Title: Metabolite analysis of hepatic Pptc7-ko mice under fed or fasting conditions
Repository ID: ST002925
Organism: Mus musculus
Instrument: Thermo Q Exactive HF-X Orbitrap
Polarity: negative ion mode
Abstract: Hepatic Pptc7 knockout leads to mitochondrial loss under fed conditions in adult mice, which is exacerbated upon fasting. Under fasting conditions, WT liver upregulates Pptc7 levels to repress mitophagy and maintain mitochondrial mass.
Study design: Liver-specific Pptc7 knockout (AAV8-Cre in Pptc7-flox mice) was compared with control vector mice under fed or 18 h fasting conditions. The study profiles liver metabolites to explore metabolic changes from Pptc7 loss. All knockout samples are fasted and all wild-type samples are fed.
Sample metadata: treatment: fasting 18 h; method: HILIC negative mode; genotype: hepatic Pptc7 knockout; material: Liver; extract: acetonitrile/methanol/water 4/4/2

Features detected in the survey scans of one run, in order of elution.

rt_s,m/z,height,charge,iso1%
49,817.5026,2.6e6,1,52
49,819.5171,1.6e6,-,-
49,492.2787,1.5e6,1,37
49,267.1599,1.2e6,-,-
49,287.9941,8.0e5,-,-
49,285.2069,6.1e5,-,-
49,501.3221,6.0e5,-,-
49,248.9386,3.1e6,-,-
49,482.2943,1.8e6,1,30
49,476.2476,1.4e6,1,32
49,793.5025,6.8e5,1,71
49,250.9344,6.3e5,-,-
49,795.5183,6.2e5,-,-
50,270.2072,2.4e6,1,18
50,771.5176,2.3e6,1,51
50,223.0195,2.3e6,-,-
50,335.2225,1.6e6,1,24
50,474.2325,1.3e6,1,26
50,305.0228,1.0e6,-,-
50,293.2124,7.0e5,-,-
50,180.0329,6.8e5,-,-
50,250.1115,6.7e5,-,-
50,371.8680,6.6e5,-,-
51,177.0913,7.8e5,-,-
51,192.9805,6.1e5,-,-
51,83.0240,6.6e5,-,-
52,137.0234,2.8e6,1,7
52,769.5023,2.0e6,1,49
52,295.2276,1.8e6,1,15
52,478.2630,6.9e5,-,-
52,140.9075,6.5e5,-,-
52,293.0632,6.3e5,-,-
52,93.0335,6.0e5,-,-
52,142.9523,3.8e6,-,-
52,138.9396,2.1e6,-,-
52,178.8796,1.9e6,-,-
52,148.9056,8.9e5,-,-
52,180.8781,8.6e5,-,-
52,139.9778,7.9e5,-,-
52,193.9498,7.9e5,-,-
53,157.9000,1.8e6,-,-
53,146.9074,2.2e6,-,-
53,239.1648,1.1e6,-,-
53,178.0536,6.6e5,-,-
54,311.0607,2.3e6,-,-
54,186.0513,2.1e6,-,-
54,314.0353,1.8e6,-,-
54,154.0249,9.7e5,-,-
54,236.0780,7.3e5,-,-
54,360.1960,1.7e6,-,-
54,159.1017,1.1e6,-,-
54,333.1851,7.7e5,-,-
54,206.9963,7.5e5,-,-
54,171.0113,6.3e5,-,-
54,305.1714,6.1e5,-,-
54,393.0644,6.1e5,-,-
55,362.1640,6.4e5,-,-
56,231.9431,8.4e5,-,-
56,134.8936,5.9e5,-,-
57,244.8968,3.9e6,-,-
57,276.9427,7.2e5,-,-
57,125.0346,6.6e5,-,-
57,296.7999,1.0e6,-,-
58,254.9607,4.0e6,-,-
58,340.1397,3.9e6,1,20
58,336.9094,1.4e6,1,23
58,308.0113,1.2e6,-,-
58,236.0044,1.2e6,-,-
58,396.9305,1.1e6,-,-
58,339.0902,1.0e6,-,-
58,417.0676,7.5e5,-,-
58,336.9636,6.7e5,-,-
58,96.9590,1.2e6,-,-
58,324.1788,9.7e5,-,-
58,253.1442,8.9e5,1,20
58,213.0433,6.3e5,-,-
60,142.9565,6.4e5,-,-
61,257.1755,1.8e6,1,18
61,217.0170,1.6e6,-,-
61,264.1578,1.0e6,-,-
61,222.0801,8.2e5,-,-
61,531.3001,6.2e5,1,32
61,177.0396,5.7e6,1,7
61,228.1601,3.1e6,1,14
61,205.0348,3.1e6,1,9
61,255.1598,1.8e6,1,15
61,157.0861,1.5e6,-,-
61,213.1491,1.1e6,-,-
61,173.1175,6.2e5,-,-
62,135.0442,4.0e6,1,9
62,137.0347,1.1e6,-,-
62,187.1333,1.0e6,-,-
62,114.0186,8.3e5,-,-
62,149.0598,7.6e5,-,-
62,243.1023,7.0e5,-,-
62,473.3268,6.6e5,1,35
63,349.2017,1.1e6,-,-
63,209.0661,7.7e5,-,-
63,496.2737,4.9e6,1,29
63,510.2527,2.7e6,1,33
